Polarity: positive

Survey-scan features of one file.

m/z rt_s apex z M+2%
100.129 189 6.4e0 - -
281.054 190 1.7e1 - -
100.955 190 1.4e1 - -
381.844 190 1.2e1 - -
301.849 190 1.0e1 - -
188.978 190 9.1e0 - -
109.513 190 6.1e0 - -
110.975 191 1.8e1 - -
144.965 191 1.0e1 - -
100.451 191 4.1e0 - -
378.834 193 1.3e1 - -
124.956 194 1.4e1 - -
182.962 195 2.3e1 - -
158.002 195 1.5e1 - -
187.926 196 1.6e1 - -
304.851 196 1.4e1 - -
153.125 196 1.2e1 - -
183.962 196 1.1e1 - -
377.845 196 1.1e1 - -
146.953 196 6.7e0 - -
100.354 196 6.1e0 - -
195.919 197 1.2e1 - -
385.838 197 1.1e1 - -
391.277 197 1.0e1 - -
220.431 197 5.1e0 - -
149.936 198 2.0e1 - -
185.926 198 1.6e1 - -
100.960 199 2.1e1 - -
187.924 199 1.1e1 - -
446.760 199 8.1e0 - -
384.830 200 1.8e1 - -
102.010 200 7.1e0 - -
126.968 201 1.7e1 - -
118.959 201 1.1e1 - -
144.958 201 9.1e0 - -
111.017 202 2.2e1 - -
383.838 202 1.9e1 - -
379.836 202 1.5e1 - -
295.887 203 7.1e0 - -
145.052 204 1.9e1 - -
